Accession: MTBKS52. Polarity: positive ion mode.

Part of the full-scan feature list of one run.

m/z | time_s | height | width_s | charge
115.971 | 816 | 2.6e1 | 3 | -
223.980 | 816 | 1.9e1 | 4 | -
101.082 | 816 | 1.8e1 | 4 | -
101.013 | 816 | 1.2e1 | 5 | -
540.159 | 817 | 2.2e1 | 3 | -
117.963 | 817 | 1.9e1 | 5 | -
241.880 | 817 | 1.5e1 | 5 | -
300.972 | 817 | 1.2e1 | 3 | -
537.147 | 818 | 1.9e1 | 6 | -
196.000 | 818 | 8.8e0 | 4 | -
243.885 | 819 | 2.9e1 | 3 | -
270.585 | 819 | 1.4e1 | 7 | -
417.217 | 819 | 1.0e1 | 4 | -
302.969 | 819 | 4.2e1 | 16 | -
145.956 | 819 | 2.5e1 | 6 | -
113.972 | 819 | 1.6e1 | 5 | -
448.232 | 820 | 3.2e1 | 5 | -
313.902 | 820 | 1.4e1 | 6 | -
149.025 | 820 | 6.5e0 | 3 | -
100.015 | 820 | 2.1e1 | 11 | -
304.963 | 820 | 1.8e1 | 4 | -
270.088 | 821 | 4.7e1 | 7 | -
541.160 | 821 | 3.5e1 | 6 | -
290.598 | 821 | 3.1e1 | 7 | -
492.268 | 821 | 6.7e0 | 4 | -
270.093 | 821 | 4.1e1 | 7 | -
113.525 | 821 | 7.1e0 | 6 | -
115.970 | 822 | 3.2e1 | 13 | -
145.963 | 822 | 2.4e1 | 5 | -
286.902 | 822 | 9.1e0 | 8 | -
258.894 | 822 | 7.2e0 | 4 | -
506.226 | 822 | 4.1e1 | 3 | -
102.132 | 822 | 7.1e0 | 4 | -
115.968 | 823 | 2.7e1 | 8 | -
142.992 | 823 | 1.7e1 | 5 | -
537.150 | 823 | 2.0e1 | 4 | -
143.966 | 824 | 4.8e1 | 6 | -
336.310 | 824 | 1.9e1 | 8 | -
313.893 | 824 | 1.4e1 | 4 | -
137.970 | 825 | 1.1e1 | 4 | -
186.977 | 826 | 3.5e1 | 12 | -
271.083 | 826 | 1.7e1 | 4 | -
290.608 | 827 | 1.5e1 | 4 | -
149.030 | 827 | 9.1e0 | 5 | -
284.907 | 828 | 2.1e1 | 4 | -
165.994 | 829 | 1.8e1 | 11 | -
158.964 | 829 | 1.8e1 | 10 | -
594.564 | 829 | 7.1e0 | 7 | -
182.964 | 830 | 3.2e1 | 9 | -
243.882 | 830 | 4.5e1 | 2 | -
145.959 | 830 | 3.0e1 | 8 | -
639.111 | 831 | 1.0e1 | 3 | -
128.953 | 831 | 9.1e0 | 7 | -
241.878 | 832 | 1.4e1 | 5 | -
117.969 | 832 | 1.3e1 | 5 | -
114.018 | 832 | 1.0e1 | 12 | -
341.269 | 832 | 8.8e0 | 3 | -
186.979 | 833 | 2.9e1 | 7 | -
101.015 | 833 | 1.1e1 | 6 | -
101.080 | 833 | 1.4e1 | 6 | -
245.878 | 834 | 1.6e1 | 5 | -
101.019 | 834 | 8.1e0 | 7 | -
285.904 | 834 | 8.1e0 | 3 | -
644.590 | 834 | 7.1e0 | 5 | -
145.955 | 835 | 2.6e1 | 7 | -
100.015 | 836 | 1.3e1 | 7 | -
113.977 | 836 | 1.3e1 | 4 | -
141.986 | 837 | 3.9e1 | 15 | -
165.991 | 837 | 2.0e1 | 8 | -
622.593 | 837 | 8.1e0 | 3 | -
465.238 | 837 | 8.1e0 | 8 | -
243.879 | 839 | 4.7e1 | 5 | -
112.522 | 840 | 3.9e1 | 52 | -
182.966 | 840 | 3.0e1 | 7 | -
195.994 | 840 | 6.8e0 | 3 | -
158.969 | 840 | 2.2e1 | 12 | -
110.024 | 840 | 1.7e1 | 9 | -
115.969 | 841 | 2.8e1 | 4 | -
223.993 | 841 | 2.1e1 | 6 | -
594.580 | 841 | 7.2e0 | 6 | -
293.878 | 841 | 1.0e1 | 7 | -
186.977 | 842 | 4.3e1 | 9 | -
113.020 | 842 | 3.0e1 | 48 | -
145.960 | 842 | 2.9e1 | 4 | -
117.965 | 842 | 1.3e1 | 8 | -
156.999 | 843 | 1.9e1 | 4 | -
223.988 | 843 | 1.7e1 | 4 | -
100.019 | 843 | 1.6e1 | 6 | -
263.232 | 843 | 1.1e1 | 3 | -
550.492 | 843 | 1.0e1 | 4 | -
485.091 | 843 | 2.5e1 | 4 | -
158.963 | 843 | 1.5e1 | 4 | -
158.001 | 844 | 9.3e0 | 7 | -
128.958 | 844 | 7.7e0 | 4 | -
101.968 | 845 | 7.1e0 | 5 | -
568.535 | 845 | 7.1e0 | 3 | -
182.960 | 845 | 3.0e1 | 8 | -
141.960 | 846 | 2.9e1 | 8 | -
245.877 | 846 | 2.1e1 | 4 | -
138.981 | 846 | 7.1e0 | 5 | -
101.075 | 846 | 2.6e1 | 25 | -
165.990 | 846 | 2.1e1 | 4 | -
301.127 | 846 | 8.1e0 | 4 | -
101.513 | 847 | 1.2e1 | 12 | -
355.274 | 847 | 1.9e1 | 2 | -
337.144 | 847 | 1.4e1 | 2 | -
746.503 | 847 | 8.1e0 | 4 | -
145.956 | 848 | 2.4e1 | 9 | -
548.490 | 849 | 1.1e1 | 3 | -
634.583 | 849 | 1.0e1 | 3 | -
101.014 | 849 | 8.5e0 | 5 | -
279.225 | 849 | 5.8e1 | 7 | -
604.567 | 849 | 7.4e0 | 4 | -
115.969 | 850 | 2.1e1 | 8 | -
608.567 | 851 | 9.1e0 | 5 | -
101.508 | 851 | 7.1e0 | 7 | -
492.430 | 851 | 9.1e0 | 6 | -
466.405 | 852 | 1.6e1 | 6 | -
648.586 | 852 | 9.2e0 | 6 | -
243.881 | 852 | 5.4e1 | 14 | -
241.884 | 852 | 1.8e1 | 4 | -
633.573 | 852 | 7.1e0 | 5 | -
291.885 | 853 | 9.1e0 | 6 | -
100.015 | 853 | 1.5e1 | 5 | -
562.506 | 853 | 1.3e1 | 3 | -
606.560 | 853 | 8.1e0 | 4 | -
566.535 | 854 | 1.6e1 | 8 | -
185.985 | 854 | 7.1e0 | 4 | -
524.487 | 854 | 8.1e0 | 8 | -
140.998 | 855 | 4.9e1 | 31 | -
532.357 | 855 | 1.0e1 | 4 | -
526.505 | 855 | 8.3e0 | 6 | -
143.962 | 855 | 5.9e1 | 10 | -
621.560 | 855 | 9.1e0 | 4 | -
145.961 | 856 | 2.7e1 | 11 | -
632.588 | 856 | 9.1e0 | 4 | -
244.865 | 856 | 7.3e0 | 3 | -
658.599 | 856 | 7.1e0 | 3 | -
102.132 | 856 | 7.1e0 | 11 | -
101.516 | 857 | 1.2e1 | 4 | -
100.966 | 857 | 9.1e0 | 4 | -
186.979 | 857 | 3.5e1 | 3 | -
113.968 | 857 | 1.6e1 | 6 | -
141.989 | 858 | 3.9e1 | 4 | -
576.517 | 858 | 1.3e1 | 4 | -
650.633 | 858 | 7.3e0 | 6 | -
622.602 | 858 | 1.4e1 | 3 | -
492.423 | 858 | 1.1e1 | 3 | -
575.398 | 859 | 6.1e0 | 4 | -
101.076 | 860 | 2.8e1 | 7 | -
580.541 | 860 | 1.0e1 | 9 | -
660.579 | 860 | 7.1e0 | 4 | -
606.550 | 860 | 1.6e1 | 6 | -
594.581 | 860 | 1.0e1 | 3 | -
144.991 | 861 | 1.6e1 | 3 | -
539.159 | 861 | 1.5e1 | 4 | -
518.442 | 861 | 8.9e0 | 8 | -
167.982 | 861 | 7.1e0 | 5 | -
145.957 | 861 | 2.7e1 | 3 | -
311.256 | 861 | 1.9e1 | 4 | -
156.990 | 861 | 8.4e0 | 3 | -
243.883 | 862 | 5.8e1 | 8 | -
182.964 | 862 | 3.0e1 | 6 | -
117.968 | 862 | 1.2e1 | 11 | -
676.629 | 862 | 9.6e0 | 6 | -
113.019 | 862 | 3.5e1 | 21 | -
100.016 | 862 | 2.5e1 | 14 | -
630.535 | 862 | 9.1e0 | 2 | -
101.013 | 863 | 9.1e0 | 11 | -
635.574 | 863 | 7.1e0 | 4 | -
245.876 | 863 | 2.6e1 | 7 | -
522.482 | 863 | 1.3e1 | 5 | -
114.021 | 863 | 9.1e0 | 8 | -
927.164 | 863 | 7.1e0 | 4 | -
674.627 | 864 | 7.1e0 | 4 | -
466.415 | 864 | 2.0e1 | 8 | -
154.971 | 864 | 1.0e1 | 11 | -
147.957 | 864 | 8.1e0 | 7 | -
582.562 | 864 | 8.1e0 | 6 | -
145.955 | 865 | 2.5e1 | 4 | -
666.645 | 865 | 1.4e1 | 6 | -
138.981 | 865 | 1.4e1 | 7 | -
286.898 | 865 | 1.2e1 | 7 | -
186.982 | 865 | 3.2e1 | 8 | -
158.965 | 865 | 1.3e1 | 6 | -
540.512 | 865 | 1.0e1 | 3 | -
483.272 | 865 | 9.1e0 | 4 | -
143.963 | 866 | 5.7e1 | 7 | -
506.445 | 866 | 1.5e1 | 4 | -
165.991 | 866 | 1.3e1 | 5 | -
478.400 | 866 | 9.1e0 | 5 | -
284.905 | 867 | 2.2e1 | 6 | -
504.433 | 867 | 1.2e1 | 4 | -
101.514 | 867 | 1.0e1 | 4 | -
663.608 | 867 | 8.8e0 | 4 | -
137.962 | 867 | 7.1e0 | 6 | -
141.987 | 867 | 4.7e1 | 6 | -
117.964 | 867 | 1.0e1 | 13 | -
142.994 | 868 | 2.6e1 | 5 | -
110.023 | 868 | 1.8e1 | 12 | -
